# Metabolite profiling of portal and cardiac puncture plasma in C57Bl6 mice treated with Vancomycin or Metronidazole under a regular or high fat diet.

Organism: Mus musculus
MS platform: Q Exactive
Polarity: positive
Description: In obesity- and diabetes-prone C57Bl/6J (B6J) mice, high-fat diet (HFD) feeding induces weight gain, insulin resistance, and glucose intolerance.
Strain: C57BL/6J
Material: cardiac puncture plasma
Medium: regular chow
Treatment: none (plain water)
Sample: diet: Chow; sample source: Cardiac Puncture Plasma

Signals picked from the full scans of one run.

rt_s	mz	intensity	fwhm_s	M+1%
284	160.104	9.6e5	7	-
284	284.204	7.8e5	5	-
284	408.428	4.1e5	3	-
285	697.203	9.1e5	2	-
285	160.033	1.4e6	7	-
285	161.026	1.0e6	2	-
286	218.047	1.3e6	2	-
286	233.061	9.5e5	5	-
286	160.046	3.1e5	3	-
286	168.064	9.6e5	3	-
287	256.173	1.4e6	4	-
287	640.417	4.8e5	2	-
287	160.164	4.2e5	7	-
287	240.179	5.4e5	7	-
287	408.450	5.2e5	4	-
287	640.438	9.4e5	3	-
287	160.106	8.7e5	5	-
288	151.095	8.2e5	3	-
288	83.016	9.4e5	2	-
288	101.003	1.5e6	6	-
289	157.025	8.7e5	3	-
289	130.060	4.2e5	5	-
289	157.029	2.1e6	3	-
289	160.045	3.4e5	6	-
290	139.053	3.9e5	2	-
291	391.099	1.1e6	3	-
291	640.422	6.6e5	5	-
291	81.014	1.1e6	3	-
292	616.170	9.8e5	3	-
292	383.113	6.2e5	3	-
293	199.099	1.7e6	8	-
293	387.065	9.1e5	3	-
295	163.059	1.8e6	10	-
295	271.090	1.2e6	7	-
296	138.042	8.6e5	7	-
296	533.322	6.7e5	2	-
296	366.099	5.1e5	7	-
296	617.175	3.3e5	2	-
296	386.143	4.6e5	4	-
297	291.068	1.3e6	2	-
297	290.073	2.8e5	5	-
298	383.113	5.8e5	2	-
298	300.199	4.3e5	5	-
298	146.052	2.5e5	2	-
298	97.028	1.1e6	3	-
298	204.085	2.4e5	2	-
299	85.028	2.2e6	9	-
299	244.077	1.2e6	4	-
299	162.075	9.5e5	6	-
299	342.137	3.7e5	3	-
299	200.100	3.2e5	3	-
299	275.991	2.6e5	6	-
299	198.075	2.0e5	3	-
299	154.049	1.5e6	4	-
299	378.082	4.3e5	2	-
299	109.028	3.7e5	3	-
299	144.065	3.6e5	9	-
299	652.532	3.5e5	3	-
299	360.147	3.4e5	2	-
299	410.048	2.9e5	5	-
299	177.065	2.2e5	2	-
299	126.021	2.1e5	2	-
299	127.038	1.4e6	10	8
299	99.043	2.0e5	3	-
299	492.213	1.9e5	3	-
299	325.110	1.8e5	2	-
300	79.031	3.4e5	4	-
300	219.025	3.4e5	4	-
300	154.062	2.0e5	4	-
300	169.027	1.9e5	2	-
300	651.529	7.4e5	2	-
300	344.079	4.1e5	3	-
300	653.542	2.7e5	2	-
300	580.411	2.1e5	3	-
300	136.038	7.3e5	3	-
300	341.302	1.9e5	1	-
301	625.513	1.4e6	4	55
301	227.149	4.6e5	4	-
301	613.513	2.2e5	3	-
302	81.025	1.1e6	2	-
302	136.038	5.5e5	2	-
302	623.498	4.8e5	3	50
302	79.016	6.5e5	2	-
302	79.039	2.5e5	2	-
302	533.322	2.1e5	3	-
303	630.548	5.5e5	4	23
303	219.025	2.2e5	1	-
303	597.483	1.8e5	2	37
304	181.052	2.8e5	4	-
304	117.054	1.7e5	3	-
304	151.096	8.7e5	71	-
304	551.391	2.4e5	4	-
304	244.153	2.3e5	4	-
304	270.107	2.1e5	6	-
304	601.515	1.3e6	3	46
304	474.324	1.9e5	6	-
305	603.531	2.4e6	3	43
305	81.025	7.0e5	2	-
305	140.999	4.3e5	74	-
305	522.371	2.5e5	5	84
305	466.172	2.1e5	3	-
305	660.465	1.9e5	4	44
305	168.122	2.2e5	51	-
306	136.061	6.9e5	6	6
306	269.099	3.3e5	5	-
306	577.514	3.3e5	3	47
306	152.056	4.3e5	5	-
306	202.052	2.5e5	4	-
306	575.499	2.3e6	3	46
307	74.096	1.3e6	6	-
307	602.926	2.3e5	8	47
307	196.125	1.7e5	37	-
308	216.084	7.3e5	76	-
308	162.075	3.8e5	5	-
308	172.096	3.5e5	8	-
308	239.147	1.5e6	24	13
308	391.098	5.5e5	4	13
308	190.106	4.3e5	6	-
308	631.444	3.1e5	5	-
308	416.282	2.8e5	6	-
308	85.039	2.2e5	27	-
308	493.350	2.1e5	5	-
308	256.174	6.4e5	22	-
308	74.096	1.6e6	2	-
308	602.425	3.9e5	8	-
308	307.024	3.0e5	4	-
309	80.020	1.7e6	1	-
309	263.072	6.0e5	13	-
309	366.099	4.9e5	1	-
309	219.025	2.6e5	4	-
310	256.067	1.9e5	4	-
310	240.179	3.4e5	66	-
310	268.077	1.8e5	8	-
310	320.094	3.6e5	5	9
310	301.202	3.3e5	8	-
310	264.132	1.8e5	21	-
311	283.173	1.0e6	8	16
311	130.158	9.5e5	10	-
311	573.404	3.8e5	6	59
311	328.230	3.6e5	7	-
311	284.204	3.6e5	18	19
311	358.241	2.0e5	5	-
311	305.154	2.0e5	6	-
311	83.060	9.7e5	22	-
311	166.071	3.4e5	5	-
311	300.199	2.5e6	8	-
311	298.112	9.4e5	7	13
311	544.384	2.9e5	7	21
311	682.477	2.4e5	6	69
312	116.070	2.2e5	5	-
312	342.137	2.9e5	2	-
312	81.025	3.8e5	5	-
312	281.151	1.9e5	7	-
313	235.091	5.1e5	8	-
313	74.096	1.8e6	5	-
313	103.050	6.8e5	8	-
313	280.148	1.6e6	8	-
313	273.046	1.5e6	8	11
314	505.386	2.1e5	4	-
314	259.077	2.1e5	7	-
314	653.458	2.9e5	6	83
314	130.158	9.8e5	3	-
314	180.087	2.4e5	4	-
315	258.076	1.1e6	8	-
315	114.091	3.9e5	9	-
315	505.888	2.1e5	2	-
315	260.073	6.2e5	12	-
315	178.088	7.3e5	4	7
315	624.437	3.4e5	7	68
316	130.158	9.8e5	1	-
316	238.092	3.4e5	6	7
318	196.153	2.7e5	24	-
318	173.077	2.5e5	20	-
318	704.490	2.0e5	8	78
318	595.417	2.7e5	9	35
318	257.111	2.5e5	5	-
319	74.096	1.9e6	5	-
319	342.137	2.2e5	1	-
319	550.625	1.2e6	4	40
319	182.984	1.8e5	6	-
320	233.061	7.7e5	7	8
320	277.087	1.2e6	7	-
320	675.470	2.5e5	7	34
320	595.919	1.9e5	8	-
320	522.594	2.6e5	4	37
320	366.099	2.1e5	1	-
321	566.396	2.2e5	8	-
322	211.042	2.9e5	14	-
322	566.898	1.8e5	3	-
323	74.096	1.9e6	4	-
323	190.049	6.9e5	3	10
323	220.062	3.8e5	7	-
324	79.019	5.6e5	3	-
324	182.128	4.6e5	3	12
324	527.400	2.6e5	4	61
324	646.450	2.7e5	8	73
324	123.047	2.6e5	5	-
325	366.099	3.1e5	1	-
325	244.060	2.4e5	6	-
325	74.096	1.9e6	5	-
